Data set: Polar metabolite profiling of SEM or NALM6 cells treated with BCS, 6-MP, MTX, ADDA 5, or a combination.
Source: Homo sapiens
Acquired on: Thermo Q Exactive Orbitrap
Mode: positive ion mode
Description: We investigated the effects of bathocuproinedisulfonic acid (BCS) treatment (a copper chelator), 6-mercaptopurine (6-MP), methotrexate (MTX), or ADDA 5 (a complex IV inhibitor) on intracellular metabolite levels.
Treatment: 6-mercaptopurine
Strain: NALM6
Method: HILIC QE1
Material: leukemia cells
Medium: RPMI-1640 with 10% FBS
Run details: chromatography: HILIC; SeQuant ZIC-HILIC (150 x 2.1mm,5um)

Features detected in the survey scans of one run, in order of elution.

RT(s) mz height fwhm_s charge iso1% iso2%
186 419.113 2.2e5 32 - - -
186 240.086 2.1e5 51 - - -
186 664.456 2.0e5 14 - - -
186 685.019 1.9e5 10 - - -
186 309.126 1.8e5 40 - - -
186 368.108 1.8e5 19 - - -
186 193.158 1.8e5 6 - - -
186 905.891 1.8e5 18 - - -
186 522.081 1.8e5 25 - - -
186 150.102 1.6e5 17 - - -
186 342.129 1.6e5 14 - - -
186 563.053 1.5e5 16 - - -
186 148.060 1.4e5 19 - - -
190 124.097 2.0e5 11 - - -
190 256.129 1.4e5 25 - - -
191 286.139 3.1e5 21 - - -
191 431.093 2.3e5 24 - - -
191 848.902 2.2e5 14 - - -
191 836.912 2.1e5 10 - - -
191 228.086 2.0e5 30 - - -
191 234.086 1.4e5 8 - - -
193 185.081 7.8e5 14 - - -
193 169.060 7.7e5 14 - - -
193 452.927 6.9e5 22 - - -
193 478.952 6.9e5 16 - - -
193 257.090 5.9e5 17 - - -
193 329.097 5.7e5 14 - - -
193 207.074 4.4e5 17 - - -
193 154.073 4.3e5 14 - - -
193 874.924 4.2e5 18 - - -
193 263.069 4.1e5 8 - - -
193 875.917 4.1e5 8 - - -
193 185.076 4.0e5 11 - - -
193 841.949 3.7e5 8 - - -
193 229.118 3.5e5 17 - - -
193 369.092 3.2e5 19 - - -
193 311.087 2.7e5 17 - - -
193 181.060 2.3e5 27 - - -
193 242.113 2.2e5 33 - - -
193 246.097 2.2e5 49 - - -
193 484.253 2.2e5 19 - - -
193 324.118 2.1e5 43 - - -
193 215.139 2.0e5 25 - - -
193 162.102 1.7e5 19 - - -
193 108.068 1.7e5 10 - - -
193 257.186 1.5e5 24 - - -
193 149.066 1.4e5 9 - - -
193 241.118 1.3e5 10 - - -
194 139.074 4.9e5 14 - - -
194 124.124 4.1e5 35 - - -
194 434.101 3.9e5 13 - - -
194 126.066 2.4e5 17 - - -
194 350.157 2.4e5 53 - - -
194 91.723 1.9e5 37 - - -
194 421.334 1.5e5 11 - - -
194 211.053 1.5e5 11 - - -
194 146.117 1.5e5 13 - - -
194 257.054 1.4e5 13 - - -
196 257.062 7.2e5 45 - - -
196 193.077 6.8e5 11 - - -
196 211.088 6.1e5 13 - - -
196 289.065 4.6e5 14 - - -
196 403.118 4.5e5 14 - - -
196 112.087 3.4e5 11 - - -
196 267.083 3.1e5 27 - - -
196 362.157 2.4e5 52 - - -
196 126.087 2.0e5 11 - - -
196 122.060 1.5e5 22 - - -
196 138.091 1.5e5 19 - - -
197 246.060 7.2e5 38 - - -
197 846.904 6.2e5 14 1 26 -
197 446.010 4.4e5 32 - - -
197 185.023 2.9e5 14 - - -
197 168.078 2.4e5 16 - - -
197 316.041 2.3e5 14 - - -
197 159.157 1.9e5 33 - - -
197 238.089 1.8e5 16 - - -
197 187.071 1.6e5 19 - - -
197 108.044 1.5e5 14 - - -
197 159.076 1.2e5 10 - - -
197 276.195 1.2e5 11 - - -
197 251.185 1.2e5 13 - - -
197 199.983 1.1e5 21 - - -
201 153.065 7.7e5 33 - - -
201 126.055 7.6e5 30 - - -
201 257.090 6.9e5 19 - - -
201 258.073 5.8e5 45 - - -
201 215.066 5.7e5 38 - - -
201 163.097 4.5e5 27 - - -
201 119.060 3.7e5 21 - - -
201 200.102 3.7e5 13 - - -
201 202.107 3.5e5 60 - - -
201 268.092 2.8e5 64 - - -
201 594.041 2.6e5 22 - - -
201 128.070 2.4e5 89 - - -
201 817.932 2.4e5 11 - - -
201 170.092 1.9e5 38 - - -
201 90.055 1.5e5 13 - - -
201 255.061 1.2e5 14 - - -
202 152.070 7.1e5 14 - - -
202 156.076 6.8e5 19 - - -
202 290.086 4.2e5 19 - - -
202 342.101 1.8e5 6 - - -
202 152.016 1.4e5 11 - - -
202 124.071 1.3e5 19 - - -
204 124.096 2.7e5 37 - - -
204 357.092 2.2e5 41 - - -
207 113.074 4.7e5 13 - - -
207 115.039 4.2e5 22 - - -
207 188.091 3.9e5 35 - - -
207 366.074 1.9e5 25 - - -
207 338.034 1.6e5 10 - - -
207 209.092 1.2e5 21 - - -
209 113.067 3.7e5 10 - - -
210 136.087 8.2e5 30 - - -
210 114.068 3.9e5 13 - - -
210 266.065 3.6e5 30 - - -
210 299.123 3.5e5 27 - - -
210 233.113 3.4e5 21 - - -
210 367.059 2.8e5 21 - - -
210 449.968 2.7e5 19 - - -
210 337.048 2.6e5 27 - - -
210 97.076 2.1e5 29 - - -
210 774.599 1.8e5 17 - - -
210 252.107 1.4e5 19 - - -
210 724.526 1.3e5 13 - - -
210 254.084 1.2e5 11 - - -
210 228.232 1.0e5 19 - - -
210 199.144 1.0e5 27 - - -
212 257.065 7.7e5 43 - - -
212 332.330 5.5e5 25 - - -
212 131.034 5.5e5 11 - - -
212 109.076 5.2e5 14 - - -
212 245.095 2.9e5 29 - - -
212 113.065 1.8e5 11 - - -
212 502.243 1.6e5 25 - - -
212 216.100 1.4e5 27 - - -
212 306.006 1.2e5 17 - - -
212 257.054 1.0e5 19 - - -
213 139.074 3.9e5 11 - - -
213 445.945 2.2e5 29 - - -
213 215.092 1.8e5 13 - - -
213 521.196 1.2e5 14 - - -
213 370.124 1.2e5 11 - - -
215 243.061 5.8e5 68 - - -
215 359.054 1.7e5 19 - - -
215 252.097 1.4e5 40 - - -
215 256.966 1.1e5 17 - - -
216 285.053 7.3e5 21 - - -
216 229.081 6.2e5 19 - - -
216 342.027 3.7e5 16 - - -
216 324.017 3.2e5 17 - - -
216 270.096 2.4e5 17 - - -
216 333.334 1.8e5 17 - - -
216 540.037 1.7e5 32 - - -
216 178.159 1.5e5 13 - - -
218 218.138 4.4e5 17 - - -
218 254.107 3.2e5 40 - - -
218 491.983 2.7e5 92 - - -
218 120.044 2.1e5 67 - - -
218 419.112 1.9e5 21 - - -
218 136.112 1.7e5 100 - - -
218 288.107 1.7e5 25 - - -
218 194.092 1.6e5 44 - - -
218 150.127 1.5e5 86 - - -
220 315.118 6.2e5 41 - - -
220 241.154 5.1e5 21 - - -
220 154.049 4.4e5 41 - - -
220 230.065 2.9e5 16 - - -
220 303.070 2.0e5 21 - - -
220 229.154 1.8e5 19 - - -
220 232.093 1.7e5 13 - - -
220 124.099 1.5e5 16 - - -
220 255.061 1.3e5 24 - - -
220 132.065 1.0e5 10 - - -
221 140.034 6.3e5 14 - - -
221 184.071 6.0e5 13 - - -
221 114.055 4.7e5 22 - - -
221 237.086 3.9e5 21 - - -
221 259.128 3.2e5 29 - - -
221 334.113 2.4e5 40 - - -
221 198.095 1.3e5 14 - - -
221 187.107 1.3e5 64 - - -
223 86.060 4.9e5 24 - - -
228 139.050 7.4e5 25 - - -
228 199.071 4.4e5 25 - - -
228 414.028 2.1e5 29 - - -
228 290.123 2.0e5 21 - - -
228 281.099 1.7e5 14 - - -
228 167.045 1.6e5 30 - - -
228 200.164 8.8e4 11 - - -
229 287.123 7.3e5 41 - - -
229 155.045 5.5e5 41 - - -
229 309.064 2.2e5 14 - - -
229 356.108 1.5e5 49 - - -
229 173.055 1.4e5 29 - - -
229 270.116 1.2e5 16 - - -
229 117.066 8.8e4 13 - - -
231 217.081 5.6e5 19 - - -
231 164.081 1.5e5 44 - - -
